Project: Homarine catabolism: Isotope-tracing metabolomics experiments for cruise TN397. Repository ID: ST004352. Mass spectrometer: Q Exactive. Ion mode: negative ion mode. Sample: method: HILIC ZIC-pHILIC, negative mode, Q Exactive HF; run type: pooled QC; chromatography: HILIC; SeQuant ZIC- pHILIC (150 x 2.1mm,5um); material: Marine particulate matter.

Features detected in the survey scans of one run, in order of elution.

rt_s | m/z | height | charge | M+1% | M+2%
660 | 210.0592 | 4.2e4 | - | - | -
661 | 66.0085 | 2.4e5 | - | - | -
661 | 133.9843 | 6.3e4 | - | - | -
661 | 121.0590 | 4.5e4 | - | - | -
661 | 228.0889 | 4.3e4 | - | - | -
663 | 90.9702 | 5.1e5 | - | - | -
664 | 78.9657 | 4.2e4 | - | - | -
665 | 154.0614 | 1.4e5 | - | - | -
667 | 95.9750 | 2.3e5 | - | - | -
667 | 321.0497 | 1.2e5 | - | - | -
667 | 232.9247 | 6.8e4 | - | - | -
667 | 61.0075 | 5.5e4 | - | - | -
667 | 77.9685 | 4.6e4 | - | - | -
668 | 165.0399 | 9.3e4 | - | - | -
668 | 135.0442 | 4.7e4 | - | - | -
669 | 93.0447 | 4.9e4 | - | - | -
669 | 61.0169 | 4.1e5 | - | - | -
669 | 105.0447 | 3.5e5 | - | - | -
669 | 132.9833 | 2.0e5 | - | - | -
669 | 156.0560 | 7.9e4 | - | - | -
669 | 145.0134 | 7.1e4 | - | - | -
669 | 200.0938 | 6.2e4 | - | - | -
670 | 214.0803 | 5.8e4 | - | - | -
670 | 235.9536 | 5.1e4 | - | - | -
670 | 174.9542 | 4.8e4 | - | - | -
670 | 132.0194 | 4.8e4 | - | - | -
672 | 101.0233 | 1.6e5 | - | - | -
672 | 140.9647 | 7.5e4 | - | - | -
672 | 215.0326 | 7.3e4 | - | - | -
672 | 134.9810 | 5.5e4 | - | - | -
673 | 61.0167 | 3.5e5 | - | - | -
673 | 85.0283 | 2.7e5 | - | - | -
673 | 237.0616 | 7.0e4 | - | - | -
673 | 286.1066 | 6.2e4 | - | - | -
673 | 61.0367 | 6.2e4 | - | - | -
674 | 312.1304 | 2.3e5 | - | - | -
674 | 280.1041 | 1.7e5 | - | - | -
675 | 225.0892 | 5.6e4 | - | - | -
677 | 90.9702 | 5.4e5 | - | - | -
677 | 131.0354 | 5.1e5 | - | - | -
677 | 122.0349 | 4.0e5 | - | - | -
677 | 90.0087 | 3.5e5 | - | - | -
677 | 175.0618 | 2.8e5 | - | - | -
677 | 99.0189 | 2.3e5 | - | - | -
677 | 89.0134 | 1.5e5 | - | - | -
677 | 172.0622 | 1.3e5 | - | - | -
677 | 161.0460 | 1.2e5 | - | - | -
677 | 107.0368 | 1.1e5 | - | - | -
677 | 61.0044 | 1.0e5 | - | - | -
677 | 216.0890 | 1.0e5 | - | - | -
677 | 201.0779 | 1.0e5 | - | - | -
677 | 178.0364 | 9.6e4 | - | - | -
677 | 94.0036 | 9.2e4 | - | - | -
677 | 191.0561 | 8.2e4 | - | - | -
677 | 205.0727 | 8.1e4 | - | - | -
677 | 164.0823 | 7.1e4 | - | - | -
677 | 80.0243 | 6.5e4 | - | - | -
677 | 73.0157 | 6.4e4 | - | - | -
677 | 110.0237 | 6.3e4 | - | - | -
677 | 178.0616 | 6.0e4 | - | - | -
677 | 203.0933 | 5.8e4 | - | - | -
677 | 122.0714 | 5.5e4 | - | - | -
677 | 188.0935 | 5.3e4 | - | - | -
677 | 250.1297 | 5.2e4 | - | - | -
677 | 148.0620 | 4.9e4 | - | - | -
677 | 61.2216 | 4.6e4 | - | - | -
677 | 171.1384 | 4.5e4 | - | - | -
677 | 119.0354 | 4.5e4 | - | - | -
677 | 115.0138 | 4.3e4 | - | - | -
678 | 289.0418 | 1.4e5 | - | - | -
678 | 146.0544 | 5.2e4 | - | - | -
678 | 142.0402 | 5.1e4 | - | - | -
678 | 61.0430 | 5.1e4 | - | - | -
678 | 61.0097 | 4.6e4 | - | - | -
679 | 535.1521 | 1.8e5 | - | - | -
679 | 289.0545 | 8.9e4 | - | - | -
679 | 61.0269 | 8.2e4 | - | - | -
679 | 80.0106 | 5.4e4 | - | - | -
680 | 61.0173 | 5.0e5 | - | - | -
680 | 331.1151 | 1.8e5 | - | - | -
680 | 61.0358 | 1.1e5 | - | - | -
680 | 61.0068 | 8.0e4 | - | - | -
680 | 138.0300 | 7.8e4 | - | - | -
680 | 213.0736 | 6.0e4 | - | - | -
681 | 195.0506 | 2.1e5 | - | - | -
681 | 131.0452 | 1.5e5 | - | - | -
681 | 441.0378 | 1.2e5 | - | - | -
681 | 215.0095 | 4.5e4 | - | - | -
682 | 88.0393 | 2.8e5 | - | - | -
682 | 287.1253 | 5.5e4 | - | - | -
682 | 168.0146 | 5.2e4 | - | - | -
683 | 131.0453 | 2.7e5 | - | - | -
683 | 76.9868 | 2.6e5 | - | - | -
683 | 173.0450 | 2.4e5 | - | - | -
683 | 115.0390 | 2.2e5 | - | - | -
683 | 127.0503 | 1.6e5 | - | - | -
683 | 185.0412 | 6.0e4 | - | - | -
683 | 151.0617 | 6.0e4 | - | - | -
683 | 137.0459 | 5.2e4 | - | - | -
683 | 115.0503 | 4.3e4 | - | - | -
684 | 167.0569 | 5.8e4 | - | - | -
684 | 204.0887 | 5.3e4 | - | - | -
684 | 126.0299 | 5.2e4 | - | - | -
684 | 176.0825 | 4.7e4 | - | - | -
684 | 164.0651 | 4.3e4 | - | - | -
687 | 133.9842 | 5.2e4 | - | - | -
688 | 243.0988 | 1.4e5 | - | - | -
690 | 219.0509 | 7.1e4 | - | - | -
692 | 148.9610 | 8.2e4 | - | - | -
693 | 134.9810 | 7.3e4 | - | - | -
694 | 130.0401 | 5.0e5 | - | - | -
694 | 122.0350 | 4.6e5 | - | - | -
694 | 66.0085 | 4.3e5 | - | - | -
694 | 147.0668 | 3.1e5 | - | - | -
694 | 93.0083 | 2.8e5 | - | - | -
694 | 98.0237 | 2.3e5 | - | - | -
694 | 76.9869 | 2.2e5 | - | - | -
694 | 173.0827 | 1.8e5 | - | - | -
694 | 98.0349 | 1.3e5 | - | - | -
694 | 135.0555 | 1.1e5 | - | - | -
694 | 191.0935 | 9.7e4 | - | - | -
694 | 174.0780 | 9.0e4 | - | - | -
694 | 156.0560 | 8.3e4 | - | - | -
694 | 150.0301 | 7.5e4 | - | - | -
694 | 225.0892 | 7.2e4 | - | - | -
694 | 158.0716 | 6.8e4 | - | - | -
694 | 94.0400 | 6.8e4 | - | - | -
695 | 71.0127 | 4.1e5 | - | - | -
695 | 256.0958 | 1.0e5 | - | - | -
695 | 242.0800 | 7.1e4 | - | - | -
696 | 112.9982 | 2.2e5 | - | - | -
696 | 132.9833 | 1.9e5 | - | - | -
696 | 68.0242 | 1.1e5 | - | - | -
696 | 197.0216 | 1.1e5 | - | - | -
696 | 78.9579 | 7.3e4 | - | - | -
696 | 148.0620 | 6.3e4 | - | - | -
696 | 171.0058 | 4.6e5 | - | - | -
696 | 318.0963 | 4.6e5 | 1 | 13 | -
696 | 93.0196 | 9.2e4 | - | - | -
696 | 128.0091 | 7.4e4 | - | - | -
696 | 122.0237 | 4.9e4 | - | - | -
696 | 91.0389 | 4.5e4 | - | - | -
697 | 215.0739 | 9.9e4 | - | - | -
697 | 292.0726 | 8.5e4 | - | - | -
697 | 135.9700 | 7.0e4 | - | - | -
698 | 101.0597 | 1.9e5 | - | - | -
698 | 61.0266 | 8.7e4 | - | - | -
698 | 144.0143 | 6.3e4 | - | - | -
699 | 104.0342 | 4.2e5 | - | - | -
699 | 77.9684 | 1.2e5 | - | - | -
699 | 61.0360 | 1.1e5 | - | - | -
699 | 278.0008 | 6.1e4 | - | - | -
700 | 134.9596 | 3.2e5 | - | - | -
700 | 286.9123 | 3.1e5 | - | - | -
700 | 155.9462 | 1.2e5 | - | - | -
700 | 129.0548 | 8.4e4 | - | - | -
700 | 157.0114 | 6.8e4 | - | - | -
700 | 94.0036 | 4.7e4 | - | - | -
701 | 173.9569 | 3.9e5 | 1 | 23 | -
701 | 174.9542 | 2.8e5 | - | - | -
701 | 310.9024 | 2.3e5 | - | - | -
701 | 146.0352 | 1.0e5 | - | - | -
701 | 156.9433 | 7.7e4 | - | - | -
701 | 113.0234 | 6.3e4 | - | - | -
701 | 132.9534 | 5.4e4 | - | - | -
701 | 227.0897 | 4.8e4 | - | - | -
702 | 232.9246 | 4.9e5 | - | - | -
702 | 194.9055 | 1.6e5 | - | - | -
702 | 292.8918 | 1.3e5 | - | - | -
702 | 233.9242 | 9.9e4 | - | - | -
702 | 123.0190 | 9.1e4 | - | - | -
702 | 158.0716 | 6.5e4 | - | - | -
702 | 287.9116 | 6.1e4 | - | - | -
702 | 150.9372 | 5.4e4 | - | - | -
702 | 211.9310 | 5.3e4 | - | - | -
702 | 312.8989 | 4.2e4 | - | - | -
703 | 210.9314 | 5.1e5 | - | - | -
703 | 93.0334 | 2.5e5 | - | - | -
703 | 210.0592 | 1.3e5 | - | - | -
703 | 92.0494 | 1.3e5 | - | - | -
703 | 288.9092 | 1.2e5 | - | - | -
703 | 147.0292 | 1.2e5 | - | - | -
703 | 130.9563 | 9.3e4 | - | - | -
703 | 203.0935 | 7.5e4 | - | - | -
703 | 228.0891 | 4.7e4 | - | - | -
704 | 209.9339 | 1.7e5 | - | - | -
704 | 78.9657 | 1.1e5 | - | - | -
704 | 61.0028 | 9.6e4 | - | - | -
704 | 212.9374 | 7.1e4 | - | - | -
704 | 228.0696 | 4.2e4 | - | - | -
705 | 135.9442 | 4.3e5 | - | - | -
705 | 346.0561 | 2.0e5 | - | - | -
705 | 61.0040 | 1.3e5 | - | - | -
705 | 152.9703 | 1.0e5 | - | - | -
705 | 94.9307 | 6.2e4 | - | - | -
705 | 159.0301 | 4.6e4 | - | - | -
705 | 109.9409 | 4.3e4 | - | - | -
706 | 112.0142 | 1.1e5 | - | - | -
706 | 235.9535 | 9.5e4 | - | - | -
706 | 61.0270 | 9.1e4 | - | - | -
706 | 61.0093 | 6.4e4 | - | - | -
707 | 116.9275 | 2.0e5 | - | - | -
707 | 96.9837 | 1.9e5 | - | - | -
707 | 61.9981 | 1.3e5 | - | - | -
707 | 82.9598 | 7.8e4 | - | - | -
707 | 141.0006 | 7.6e4 | - | - | -
707 | 164.0710 | 7.6e4 | - | - | -
707 | 115.0139 | 5.2e4 | - | - | -
707 | 162.0301 | 4.9e4 | - | - | -
708 | 115.0754 | 2.8e5 | - | - | -
708 | 170.9962 | 7.8e4 | - | - | -
708 | 100.0029 | 7.6e4 | - | - | -
708 | 205.1594 | 6.2e4 | - | - | -
708 | 122.0713 | 4.9e4 | - | - | -
709 | 76.9868 | 2.7e5 | - | - | -
709 | 188.0560 | 2.6e5 | - | - | -
709 | 204.0887 | 6.1e4 | - | - | -
709 | 115.0291 | 6.1e4 | - | - | -
709 | 117.0447 | 4.7e4 | - | - | -
709 | 132.0194 | 4.2e4 | - | - | -
709 | 225.0890 | 4.7e4 | - | - | -
710 | 211.0374 | 3.6e5 | - | - | -
710 | 137.9396 | 1.8e5 | - | - | -
710 | 151.0617 | 7.9e4 | - | - | -
710 | 61.0430 | 5.3e4 | - | - | -
710 | 241.0843 | 5.1e4 | - | - | -
710 | 116.0343 | 5.0e4 | - | - | -
710 | 115.0503 | 4.9e4 | - | - | -
713 | 255.2332 | 1.6e5 | - | - | -
715 | 226.0181 | 4.5e4 | - | - | -
716 | 316.0707 | 5.1e4 | - | - | -
716 | 115.0058 | 5.0e4 | - | - | -
717 | 208.0826 | 6.0e4 | - | - | -
718 | 320.0114 | 2.5e5 | - | - | -
718 | 61.0046 | 1.2e5 | - | - | -
718 | 181.0136 | 1.1e5 | - | - | -
718 | 237.1244 | 1.1e5 | - | - | -
718 | 117.0448 | 8.7e4 | - | - | -
718 | 188.0228 | 8.1e4 | - | - | -
718 | 202.0031 | 8.0e4 | - | - | -
718 | 167.0568 | 6.5e4 | - | - | -
718 | 84.0443 | 5.6e4 | - | - | -
718 | 93.0447 | 5.0e4 | - | - | -
719 | 168.0271 | 1.7e5 | - | - | -
719 | 61.0269 | 1.1e5 | - | - | -
719 | 61.0361 | 1.1e5 | - | - | -
719 | 337.0508 | 6.4e4 | - | - | -
719 | 80.0106 | 4.8e4 | - | - | -
720 | 315.0689 | 2.1e5 | - | - | -
721 | 202.0731 | 1.7e5 | - | - | -
721 | 152.0457 | 1.5e5 | - | - | -
721 | 135.0554 | 1.2e5 | - | - | -
721 | 225.0891 | 1.2e5 | - | - | -
721 | 183.0671 | 1.2e5 | - | - | -
721 | 185.0826 | 1.1e5 | - | - | -
721 | 193.0726 | 1.1e5 | - | - | -
721 | 178.0616 | 1.1e5 | - | - | -
721 | 154.0614 | 1.0e5 | - | - | -
721 | 204.0887 | 9.0e4 | - | - | -
721 | 213.0890 | 8.6e4 | - | - | -
721 | 117.0198 | 8.6e4 | - | - | -
721 | 155.0354 | 7.7e4 | - | - | -
721 | 211.0734 | 7.3e4 | - | - | -
721 | 94.9560 | 7.1e4 | - | - | -
721 | 196.0624 | 6.4e4 | - | - | -
721 | 119.0353 | 6.1e4 | - | - | -
721 | 158.0351 | 5.0e4 | - | - | -
721 | 176.0822 | 4.3e4 | - | - | -
722 | 186.0253 | 3.5e5 | - | - | -
722 | 194.9964 | 1.7e5 | - | - | -
723 | 66.0085 | 5.2e5 | - | - | -
723 | 78.9177 | 3.8e5 | - | - | -
723 | 108.0192 | 3.4e5 | - | - | -
723 | 96.9590 | 2.5e5 | - | - | -
723 | 160.0621 | 2.5e5 | - | - | -
723 | 84.0192 | 2.5e5 | - | - | -
723 | 135.0667 | 2.2e5 | - | - | -
723 | 108.0386 | 2.0e5 | - | - | -
723 | 94.0399 | 1.5e5 | - | - | -
723 | 179.0569 | 1.4e5 | - | - | -
723 | 134.8937 | 1.3e5 | - | - | -
723 | 148.0621 | 9.2e4 | - | - | -
723 | 205.0726 | 8.7e4 | - | - | -
723 | 201.0889 | 7.7e4 | - | - | -
723 | 257.9392 | 7.1e4 | - | - | -
723 | 176.0571 | 7.1e4 | - | - | -
723 | 203.9915 | 6.6e4 | - | - | -
723 | 243.1000 | 5.4e4 | - | - | -
724 | 272.0543 | 8.1e4 | - | - | -
724 | 85.0396 | 5.3e4 | - | - | -
726 | 217.0829 | 9.0e4 | - | - | -
727 | 61.2216 | 4.5e4 | - | - | -
728 | 76.9868 | 2.9e5 | - | - | -
728 | 116.0342 | 6.7e4 | - | - | -
728 | 91.0389 | 4.4e4 | - | - | -
729 | 341.1091 | 4.5e5 | 1 | 14 | -
730 | 377.0859 | 9.7e4 | - | - | -
730 | 244.0163 | 5.2e4 | - | - | -
730 | 135.9700 | 5.7e4 | - | - | -
733 | 339.0245 | 7.0e4 | - | - | -
733 | 158.0351 | 5.0e4 | - | - | -
734 | 80.0106 | 5.2e4 | - | - | -
736 | 132.0292 | 5.6e5 | - | - | -
736 | 160.0607 | 2.3e5 | - | - | -
736 | 174.0877 | 9.7e4 | - | - | -
736 | 232.9246 | 8.0e4 | - | - | -
737 | 174.9541 | 1.0e5 | - | - | -
737 | 131.0816 | 9.1e4 | - | - | -
737 | 286.9123 | 4.9e4 | - | - | -
738 | 196.0623 | 6.9e4 | - | - | -
738 | 204.0887 | 5.8e4 | - | - | -
738 | 166.0285 | 5.0e4 | - | - | -
739 | 187.0242 | 5.3e4 | - | - | -
739 | 213.0890 | 4.5e4 | - | - | -
740 | 113.0233 | 5.0e4 | - | - | -
740 | 176.0823 | 4.5e4 | - | - | -
741 | 87.0440 | 2.6e5 | - | - | -
742 | 61.0267 | 8.8e4 | - | - | -
742 | 244.0591 | 6.2e4 | - | - | -
742 | 115.0030 | 6.8e4 | - | - | -
743 | 88.0392 | 2.9e5 | - | - | -
743 | 154.0113 | 5.2e4 | - | - | -
744 | 116.9274 | 1.4e5 | - | - | -
744 | 82.9598 | 5.3e4 | - | - | -
745 | 172.0095 | 1.2e5 | - | - | -
745 | 182.0580 | 8.0e4 | - | - | -
746 | 93.0276 | 5.2e4 | - | - | -
746 | 80.0106 | 5.1e4 | - | - | -
746 | 134.0543 | 5.0e4 | - | - | -
746 | 170.0466 | 4.4e4 | - | - | -
746 | 162.0302 | 4.2e4 | - | - | -
747 | 138.0187 | 7.9e4 | - | - | -
747 | 141.0296 | 5.3e4 | - | - | -
747 | 108.0444 | 4.4e4 | - | - | -
747 | 185.0461 | 4.3e4 | - | - | -
748 | 105.0447 | 5.5e5 | - | - | -
748 | 107.0368 | 8.9e4 | - | - | -
748 | 96.0192 | 5.1e4 | - | - | -
749 | 78.9579 | 7.0e4 | - | - | -
749 | 157.0114 | 5.3e4 | - | - | -
749 | 241.0844 | 4.9e4 | - | - | -
749 | 149.0712 | 4.4e4 | - | - | -
750 | 429.1250 | 8.0e4 | - | - | -
750 | 169.0513 | 7.6e4 | - | - | -
750 | 214.0804 | 6.0e4 | - | - | -
750 | 156.9426 | 5.1e4 | - | - | -
750 | 117.0910 | 4.5e4 | - | - | -
750 | 108.0322 | 4.2e4 | - | - | -
752 | 77.9684 | 4.9e4 | - | - | -
754 | 117.0197 | 1.1e5 | - | - | -
754 | 94.9559 | 5.9e4 | - | - | -
754 | 123.0302 | 4.7e4 | - | - | -
754 | 149.0824 | 4.4e4 | - | - | -
757 | 112.0141 | 5.2e4 | - | - | -
757 | 171.1383 | 4.2e4 | - | - | -
758 | 61.0012 | 3.0e5 | - | - | -
758 | 237.0891 | 4.7e4 | - | - | -
758 | 61.2216 | 4.2e4 | - | - | -
759 | 306.0499 | 5.8e4 | - | - | -
759 | 203.0570 | 4.6e4 | - | - | -
760 | 61.0366 | 6.3e4 | - | - | -
761 | 61.0270 | 1.0e5 | - | - | -
762 | 165.0186 | 1.3e5 | - | - | -
762 | 61.0430 | 4.9e4 | - | - | -
763 | 61.0269 | 7.2e4 | - | - | -
763 | 91.0389 | 5.3e4 | - | - | -
764 | 134.0462 | 5.3e4 | - | - | -
765 | 149.0541 | 6.1e4 | - | - | -
765 | 134.0544 | 4.7e4 | - | - | -
765 | 100.9981 | 4.6e4 | - | - | -
766 | 132.0387 | 5.9e4 | - | - | -
766 | 129.0183 | 9.3e4 | - | - | -
766 | 213.0737 | 5.5e4 | - | - | -
767 | 73.0283 | 2.6e5 | - | - | -
768 | 147.0290 | 5.2e5 | - | - | -
768 | 171.0057 | 3.4e5 | - | - | -
768 | 61.0045 | 1.4e5 | - | - | -
768 | 127.0140 | 5.9e4 | - | - | -
768 | 192.9719 | 5.7e4 | - | - | -
768 | 118.0036 | 5.7e4 | - | - | -
768 | 207.0884 | 5.4e4 | - | - | -
768 | 155.0454 | 4.4e4 | - | - | -
769 | 111.0553 | 4.2e5 | - | - | -
770 | 124.0506 | 4.4e5 | - | - | -
770 | 135.0302 | 1.5e5 | - | - | -
770 | 151.0617 | 1.1e5 | - | - | -
770 | 164.0651 | 6.7e4 | - | - | -
770 | 185.0462 | 6.3e4 | - | - | -
770 | 112.0506 | 5.5e4 | - | - | -
770 | 135.9700 | 5.4e4 | - | - | -
770 | 189.0890 | 4.2e4 | - | - | -
771 | 142.0401 | 1.1e5 | - | - | -
771 | 193.0724 | 1.0e5 | - | - | -
771 | 215.0094 | 5.3e4 | - | - | -
772 | 99.0076 | 6.1e4 | - | - | -
773 | 168.0407 | 6.2e4 | - | - | -
773 | 91.0389 | 4.9e4 | - | - | -
774 | 86.0236 | 5.2e5 | - | - | -
774 | 167.9966 | 1.3e5 | - | - | -
774 | 123.0666 | 8.6e4 | - | - | -
